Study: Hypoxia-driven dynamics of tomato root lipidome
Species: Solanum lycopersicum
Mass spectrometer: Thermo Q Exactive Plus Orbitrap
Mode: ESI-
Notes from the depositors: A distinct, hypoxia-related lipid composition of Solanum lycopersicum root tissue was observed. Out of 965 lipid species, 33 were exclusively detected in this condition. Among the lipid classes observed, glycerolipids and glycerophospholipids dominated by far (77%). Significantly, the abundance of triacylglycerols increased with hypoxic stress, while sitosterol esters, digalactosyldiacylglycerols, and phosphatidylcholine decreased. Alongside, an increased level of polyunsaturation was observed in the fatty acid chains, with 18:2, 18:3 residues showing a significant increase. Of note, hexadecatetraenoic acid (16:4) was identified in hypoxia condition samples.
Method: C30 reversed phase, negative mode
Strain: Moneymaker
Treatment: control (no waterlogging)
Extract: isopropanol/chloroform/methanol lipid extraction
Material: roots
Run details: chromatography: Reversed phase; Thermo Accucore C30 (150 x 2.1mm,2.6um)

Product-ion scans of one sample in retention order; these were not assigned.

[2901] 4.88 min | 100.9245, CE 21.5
Mass | INTENSITY
99.9243 | 36.5
100.9023 | 0.7
100.9246 | 38.2
100.9322 | 100.0
100.9656 | 0.7

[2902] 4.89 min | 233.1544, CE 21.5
Mass | INTENSITY
69.0289 | 17.3
71.0379 | 0.6
83.0486 | 1.9
159.0656 | 0.9
188.9415 | 0.8
233.1543 | 100.0

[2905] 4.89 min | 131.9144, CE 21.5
Mass | INTENSITY
71.0117 | 3.6
99.9244 | 9.1
100.9321 | 5.7
115.9194 | 100.0

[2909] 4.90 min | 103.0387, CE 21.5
Mass | INTENSITY
57.0331 | 58.5
99.9244 | 24.5
100.9246 | 100.0
103.0385 | 42.2

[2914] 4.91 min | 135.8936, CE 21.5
Mass | INTENSITY
71.0123 | 19.6
71.0161 | 6.1
71.0179 | 3.6
99.9244 | 9.3
135.8935 | 100.0

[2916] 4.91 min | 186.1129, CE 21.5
Mass | INTENSITY
125.0221 | 3.7
125.0959 | 57.2
139.8885 | 4.1
141.9034 | 5.9
142.8973 | 6.3
158.8918 | 15.3
186.1125 | 100.0

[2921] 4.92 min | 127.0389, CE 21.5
Mass | INTENSITY
55.0174 | 8.7
70.0637 | 100.0
83.0488 | 20.9
127.0388 | 15.6

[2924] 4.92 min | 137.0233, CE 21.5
Mass | INTENSITY
93.0332 | 90.6
97.0520 | 18.0
108.8988 | 15.7
116.0093 | 17.7
137.0235 | 100.0

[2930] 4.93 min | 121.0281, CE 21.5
Mass | INTENSITY
90.9866 | 2.2
94.0282 | 2.4
121.0282 | 100.0

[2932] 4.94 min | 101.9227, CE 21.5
Mass | INTENSITY
99.9243 | 100.0
101.9226 | 44.1

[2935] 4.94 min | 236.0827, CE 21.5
Mass | INTENSITY
87.9241 | 26.5
103.9189 | 54.4
105.9548 | 16.6
145.9294 | 27.2
174.0100 | 29.8
176.0244 | 57.6
178.0400 | 100.0
190.9272 | 21.4
217.9957 | 14.8
236.0827 | 27.4

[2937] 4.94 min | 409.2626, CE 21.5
Mass | INTENSITY
60.0794 | 2.6
70.0993 | 8.7
70.1037 | 17.2
78.9576 | 4.6
147.9537 | 2.3
152.9948 | 28.4
302.0112 | 2.6
306.2778 | 2.4
394.3741 | 2.7
409.2649 | 100.0

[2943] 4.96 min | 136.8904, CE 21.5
Mass | INTENSITY
93.0332 | 5.3
136.8906 | 100.0

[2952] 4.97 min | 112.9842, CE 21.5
Mass | INTENSITY
68.9942 | 100.0
70.8136 | 1.5
112.9843 | 9.9

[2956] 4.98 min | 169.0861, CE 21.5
Mass | INTENSITY
55.9720 | 3.5
97.0643 | 7.1
125.0591 | 7.9
125.0959 | 100.0
134.8932 | 7.6
169.0861 | 32.0

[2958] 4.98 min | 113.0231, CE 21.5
Mass | INTENSITY
68.9942 | 100.0

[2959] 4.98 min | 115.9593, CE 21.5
Mass | INTENSITY
99.9244 | 100.0
115.9612 | 5.8

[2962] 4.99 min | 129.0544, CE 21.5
Mass | INTENSITY
84.9837 | 57.2
85.0281 | 99.3
99.9243 | 100.0
129.0542 | 35.9

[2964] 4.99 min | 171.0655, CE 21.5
Mass | INTENSITY
50.9203 | 11.1
55.0685 | 8.1
70.0648 | 100.0
109.0645 | 14.2
114.9336 | 9.0
115.9193 | 12.5
127.0751 | 84.2
171.0654 | 38.4

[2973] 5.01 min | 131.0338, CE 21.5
Mass | INTENSITY
70.0157 | 26.7
70.0200 | 16.7
85.0644 | 10.3
87.0437 | 23.4
98.9380 | 4.8
99.9244 | 34.7
113.9248 | 100.0
131.0340 | 8.4

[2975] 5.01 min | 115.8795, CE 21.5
Mass | INTENSITY
99.9243 | 100.0
115.8764 | 4.9

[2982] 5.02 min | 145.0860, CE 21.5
Mass | INTENSITY
83.0489 | 2.3
99.9242 | 8.6
100.9322 | 73.8
101.0594 | 1.9
101.9326 | 8.2
115.9193 | 100.0
116.9194 | 11.0
116.9274 | 4.7
132.9226 | 1.1
145.0860 | 1.7

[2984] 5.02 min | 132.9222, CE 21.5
Mass | INTENSITY
100.9322 | 9.4
115.9193 | 100.0
116.9195 | 4.2
132.9221 | 20.5

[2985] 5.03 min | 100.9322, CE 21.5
Mass | INTENSITY
83.9296 | 0.6
100.9322 | 100.0

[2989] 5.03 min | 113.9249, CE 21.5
Mass | INTENSITY
68.9943 | 18.6
69.9976 | 18.4
73.0125 | 1.0
97.9299 | 9.5
113.9249 | 100.0

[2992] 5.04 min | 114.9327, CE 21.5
Mass | INTENSITY
68.9942 | 7.3
71.0486 | 1.8
97.9298 | 9.9
99.9244 | 84.3
114.9327 | 100.0

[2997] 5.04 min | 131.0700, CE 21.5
Mass | INTENSITY
84.1080 | 4.6
85.0644 | 12.5
87.0435 | 27.5
98.9371 | 5.1
99.9242 | 53.9
113.0227 | 7.6
113.9249 | 100.0
131.0698 | 21.4

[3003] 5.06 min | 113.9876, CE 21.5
Mass | INTENSITY
68.9942 | 100.0
69.9976 | 99.2
97.9298 | 73.9
113.9877 | 18.8

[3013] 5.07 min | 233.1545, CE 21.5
Mass | INTENSITY
83.0487 | 1.6
188.9425 | 1.2
233.1543 | 100.0

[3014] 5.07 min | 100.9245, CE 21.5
Mass | INTENSITY
99.9243 | 38.9
100.9026 | 1.0
100.9246 | 38.3
100.9322 | 100.0
100.9657 | 0.7
101.0230 | 0.7

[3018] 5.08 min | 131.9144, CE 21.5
Mass | INTENSITY
99.9243 | 9.7
100.9321 | 6.9
115.9194 | 100.0

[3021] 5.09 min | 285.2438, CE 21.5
Mass | INTENSITY
93.0204 | 2.6
285.2434 | 100.0

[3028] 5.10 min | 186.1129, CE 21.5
Mass | INTENSITY
56.0754 | 3.1
125.0958 | 56.3
127.8878 | 7.0
142.8973 | 5.9
158.8923 | 14.2
186.1126 | 100.0

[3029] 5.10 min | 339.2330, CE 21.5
Mass | INTENSITY
53.9593 | 3.2
70.0643 | 39.1
78.0113 | 4.3
163.1121 | 5.9
248.8256 | 15.5
250.0383 | 3.8
269.0604 | 3.5
295.2648 | 4.3
339.2302 | 100.0

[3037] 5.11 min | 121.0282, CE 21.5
Mass | INTENSITY
63.9502 | 2.1
70.0124 | 22.7
100.9242 | 3.2
121.0282 | 100.0

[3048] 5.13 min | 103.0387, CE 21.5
Mass | INTENSITY
57.0331 | 62.9
73.9751 | 10.0
99.9243 | 19.2
100.9246 | 100.0
103.0387 | 44.4

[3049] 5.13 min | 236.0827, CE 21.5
Mass | INTENSITY
91.9298 | 14.3
103.9188 | 74.7
145.9294 | 26.5
174.0079 | 18.9
176.0248 | 60.6
178.0402 | 100.0
190.9277 | 14.9
199.8502 | 18.6
236.0838 | 23.7

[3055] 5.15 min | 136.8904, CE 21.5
Mass | INTENSITY
93.0332 | 7.3
99.9237 | 1.5
136.8905 | 100.0

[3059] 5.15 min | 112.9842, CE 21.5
Mass | INTENSITY
68.9942 | 100.0
69.5795 | 3.3
112.9843 | 9.6

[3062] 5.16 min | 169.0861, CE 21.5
Mass | INTENSITY
71.0487 | 7.5
74.8931 | 4.9
81.8695 | 3.9
125.0595 | 6.8
125.0958 | 100.0
141.0907 | 4.6
169.0861 | 42.0

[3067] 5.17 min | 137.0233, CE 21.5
Mass | INTENSITY
70.8830 | 24.6
70.8871 | 64.5
93.0330 | 100.0
106.0978 | 17.4
131.0847 | 15.5
137.0231 | 69.0

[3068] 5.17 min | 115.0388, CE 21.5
Mass | INTENSITY
68.9942 | 6.9
71.0485 | 1.2
97.9299 | 10.9
99.9243 | 100.0

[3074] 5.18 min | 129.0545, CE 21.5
Mass | INTENSITY
55.9209 | 22.1
84.9835 | 26.4
85.0278 | 54.0
99.9242 | 100.0
129.0545 | 44.6

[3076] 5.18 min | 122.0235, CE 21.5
Mass | INTENSITY
89.0614 | 8.1
94.0284 | 34.5
100.8958 | 8.8
122.0235 | 100.0

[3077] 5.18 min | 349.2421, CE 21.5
Mass | INTENSITY
64.0844 | 3.3
71.1883 | 10.8
71.1929 | 7.6
71.1962 | 5.9
94.1960 | 2.7
149.6914 | 3.1
262.6822 | 3.9
278.6734 | 3.0
349.2414 | 100.0

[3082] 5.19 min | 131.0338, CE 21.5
Mass | INTENSITY
57.9675 | 3.6
85.0644 | 6.5
87.0439 | 23.8
98.9376 | 10.4
99.9244 | 41.4
113.9249 | 100.0
131.0337 | 10.6

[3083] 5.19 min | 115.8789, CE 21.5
Mass | INTENSITY
70.2749 | 17.0
99.9243 | 100.0

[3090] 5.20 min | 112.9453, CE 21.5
Mass | INTENSITY
68.9942 | 100.0

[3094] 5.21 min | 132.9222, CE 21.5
Mass | INTENSITY
100.9322 | 8.8
115.9194 | 100.0
116.9194 | 4.0
132.9222 | 18.2

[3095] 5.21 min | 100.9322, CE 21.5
Mass | INTENSITY
99.9244 | 27.8
100.8970 | 0.7
100.9028 | 0.6
100.9246 | 26.9
100.9322 | 100.0
100.9643 | 0.8

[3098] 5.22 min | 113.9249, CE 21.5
Mass | INTENSITY
68.9943 | 23.8
69.9976 | 20.5
97.9299 | 11.4
113.9249 | 100.0

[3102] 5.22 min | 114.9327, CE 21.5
Mass | INTENSITY
58.0821 | 0.9
68.9942 | 10.9
83.9299 | 1.3
97.9300 | 12.1
99.9243 | 82.7
114.9327 | 100.0

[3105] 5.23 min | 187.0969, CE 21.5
Mass | INTENSITY
71.0443 | 3.4
71.0485 | 5.7
99.9243 | 1.9
113.9247 | 4.1
115.9192 | 2.1
125.0959 | 49.0
126.0992 | 3.7
141.1263 | 1.7
142.8967 | 3.7
143.8978 | 4.5
158.8922 | 4.4
159.8927 | 8.9
169.0860 | 3.2
187.0968 | 100.0

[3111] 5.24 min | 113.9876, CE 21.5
Mass | INTENSITY
68.9943 | 100.0
69.9976 | 86.4
85.0194 | 4.0
97.9297 | 48.6
106.9528 | 3.3
113.9874 | 17.9

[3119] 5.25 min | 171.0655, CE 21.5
Mass | INTENSITY
69.0111 | 100.0
127.0751 | 40.4
127.1114 | 10.9
171.0653 | 20.5

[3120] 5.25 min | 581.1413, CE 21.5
Mass | INTENSITY
54.9678 | 19.2
91.0205 | 88.6
165.0395 | 28.7
190.0555 | 20.6
198.2122 | 24.2
223.0290 | 100.0
239.0592 | 84.5
442.2643 | 21.4
527.8766 | 21.3
538.6780 | 22.5

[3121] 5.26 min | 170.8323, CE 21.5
Mass | INTENSITY
109.0641 | 13.0
126.0995 | 11.1
127.0752 | 93.0
127.1112 | 17.8
164.9986 | 11.6
170.8322 | 100.0

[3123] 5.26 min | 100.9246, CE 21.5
Mass | INTENSITY
70.1909 | 7.9
100.9246 | 100.0

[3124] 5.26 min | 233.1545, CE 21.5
Mass | INTENSITY
70.9816 | 1.0
83.0487 | 1.4
188.9445 | 1.0
233.1543 | 100.0

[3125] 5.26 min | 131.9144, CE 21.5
Mass | INTENSITY
70.4281 | 3.9
99.9244 | 7.5
100.9321 | 5.1
115.9194 | 100.0

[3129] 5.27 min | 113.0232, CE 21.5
Mass | INTENSITY
68.9943 | 100.0

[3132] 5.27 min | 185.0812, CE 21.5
Mass | INTENSITY
71.0102 | 46.4
71.0145 | 32.9
92.1040 | 13.8
97.0648 | 13.5
99.9243 | 15.4
125.0964 | 19.4
140.8985 | 50.5
141.0908 | 94.3
156.8938 | 74.9
165.0497 | 13.4
168.9021 | 11.8
185.0815 | 100.0

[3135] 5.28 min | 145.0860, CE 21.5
Mass | INTENSITY
83.0487 | 1.7
99.9244 | 5.4
100.9322 | 38.7
101.0594 | 2.1
101.9324 | 3.9
115.9194 | 100.0
116.9194 | 9.9
116.9272 | 4.1
132.9223 | 1.2
145.0861 | 1.1

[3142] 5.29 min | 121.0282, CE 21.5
Mass | INTENSITY
70.3800 | 4.4
70.3842 | 13.7
73.7108 | 2.3
75.1732 | 1.9
121.0282 | 100.0

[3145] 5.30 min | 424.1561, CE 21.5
Mass | INTENSITY
52.0771 | 4.3
70.0008 | 5.2
97.1277 | 5.8
99.9243 | 80.5
100.9321 | 17.0
115.9197 | 46.4
144.9223 | 49.3
379.1585 | 100.0

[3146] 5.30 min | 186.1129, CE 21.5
Mass | INTENSITY
51.0572 | 3.5
71.0110 | 12.0
71.0152 | 7.9
85.0231 | 3.6
125.0960 | 64.8
139.8881 | 6.4
141.9043 | 6.0
142.0939 | 4.6
142.8965 | 7.3
158.8922 | 12.6
186.1126 | 100.0

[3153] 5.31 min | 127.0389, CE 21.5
Mass | INTENSITY
54.2306 | 28.5
71.1840 | 33.9
71.1895 | 100.0
71.1932 | 72.5
75.3943 | 29.1
83.0487 | 86.4
127.0402 | 32.1

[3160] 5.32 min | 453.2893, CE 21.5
Mass | INTENSITY
86.9573 | 1.9
124.9648 | 2.0
385.2336 | 2.3
422.4334 | 2.2
453.2896 | 100.0

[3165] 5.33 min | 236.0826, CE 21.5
Mass | INTENSITY
87.9237 | 19.5
91.9297 | 30.7
93.8666 | 18.9
103.9186 | 78.7
107.0029 | 19.2
145.9292 | 29.7
176.0240 | 76.0
178.0401 | 100.0
236.0839 | 29.5

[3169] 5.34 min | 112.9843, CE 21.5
Mass | INTENSITY
68.9943 | 100.0
112.9842 | 8.6

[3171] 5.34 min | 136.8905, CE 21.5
Mass | INTENSITY
76.0706 | 1.8
93.0331 | 8.5
110.9953 | 1.7
136.8906 | 100.0

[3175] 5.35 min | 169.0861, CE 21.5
Mass | INTENSITY
71.0487 | 9.5
77.0593 | 3.7
79.0732 | 3.9
125.0595 | 7.7
125.0959 | 100.0
126.0992 | 5.4
134.8935 | 4.2
169.0862 | 37.1

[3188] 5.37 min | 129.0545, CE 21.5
Mass | INTENSITY
57.0331 | 19.0
84.9838 | 31.8
85.0279 | 51.3
99.9246 | 100.0
129.0545 | 25.1

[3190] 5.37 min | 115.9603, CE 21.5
Mass | INTENSITY
99.9244 | 100.0
115.9588 | 6.0

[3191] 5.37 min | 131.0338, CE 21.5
Mass | INTENSITY
85.0644 | 14.2
87.0437 | 28.0
98.9377 | 10.2
99.9244 | 44.5
113.9249 | 100.0
131.0337 | 16.3

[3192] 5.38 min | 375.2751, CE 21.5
Mass | INTENSITY
50.3386 | 15.9
66.6096 | 15.7
66.8191 | 14.4
70.5336 | 100.0
91.5093 | 16.3
106.9988 | 15.3
151.6527 | 15.6
257.5648 | 14.9
260.8007 | 16.0
273.5928 | 16.8
276.1755 | 15.2

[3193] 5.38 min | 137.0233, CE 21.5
Mass | INTENSITY
73.0520 | 13.4
93.0331 | 100.0
137.0242 | 89.7

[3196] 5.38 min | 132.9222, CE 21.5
Mass | INTENSITY
100.9322 | 9.4
115.9194 | 100.0
116.9195 | 4.6
132.9222 | 19.5

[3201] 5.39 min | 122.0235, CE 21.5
Mass | INTENSITY
70.2759 | 61.9
89.7554 | 7.4
90.4550 | 7.4
90.4607 | 7.0
94.0282 | 27.9
109.2705 | 7.3
122.0232 | 100.0

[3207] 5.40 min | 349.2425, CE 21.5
Mass | INTENSITY
71.1870 | 7.6
71.1915 | 6.2
71.1947 | 6.8
75.2537 | 2.7
79.9794 | 2.8
96.6895 | 2.9
349.2419 | 100.0

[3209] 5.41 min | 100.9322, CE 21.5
Mass | INTENSITY
99.9243 | 29.4
100.8980 | 0.5
100.9247 | 26.6
100.9322 | 100.0
100.9636 | 0.7

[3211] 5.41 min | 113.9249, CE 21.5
Mass | INTENSITY
59.0486 | 0.7
68.9943 | 30.3
69.9976 | 26.7
71.0811 | 3.8
97.9299 | 11.7
99.0587 | 0.9
104.8971 | 0.9
113.9249 | 100.0

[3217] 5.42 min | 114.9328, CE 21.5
Mass | INTENSITY
68.9943 | 12.8
71.0124 | 1.3
92.0168 | 1.5
97.9299 | 11.1
99.9244 | 88.9
114.9328 | 100.0

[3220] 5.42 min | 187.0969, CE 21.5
Mass | INTENSITY
70.9258 | 9.7
74.9890 | 2.1
98.9380 | 3.1
113.9250 | 3.2
115.9195 | 3.2
125.0959 | 50.2
142.8968 | 3.8
143.8982 | 4.9
145.0716 | 2.2
158.8923 | 5.8
159.8928 | 7.8
178.1959 | 2.1
187.0969 | 100.0

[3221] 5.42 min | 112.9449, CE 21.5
Mass | INTENSITY
59.0488 | 1.0
68.9943 | 100.0
70.8687 | 1.1

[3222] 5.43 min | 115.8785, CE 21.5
Mass | INTENSITY
70.6172 | 13.1
99.9243 | 100.0

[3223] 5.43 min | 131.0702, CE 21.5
Mass | INTENSITY
69.0330 | 6.4
85.0644 | 13.9
87.0437 | 57.8
99.9244 | 43.1
113.0230 | 6.9
113.9250 | 100.0
131.0701 | 33.1

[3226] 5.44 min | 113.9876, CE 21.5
Mass | INTENSITY
51.9323 | 2.9
68.9942 | 100.0
69.9976 | 96.0
70.9011 | 3.1
97.9299 | 39.9
113.9876 | 19.8

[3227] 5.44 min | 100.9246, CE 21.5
Mass | INTENSITY
99.9243 | 37.6
100.9017 | 0.5
100.9246 | 33.5
100.9322 | 100.0
100.9664 | 0.6

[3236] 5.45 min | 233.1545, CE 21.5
Mass | INTENSITY
56.8996 | 0.7
83.0486 | 2.1
188.9406 | 2.0
233.1543 | 100.0

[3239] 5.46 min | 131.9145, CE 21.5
Mass | INTENSITY
99.9243 | 8.7
100.9322 | 5.8
115.9194 | 100.0
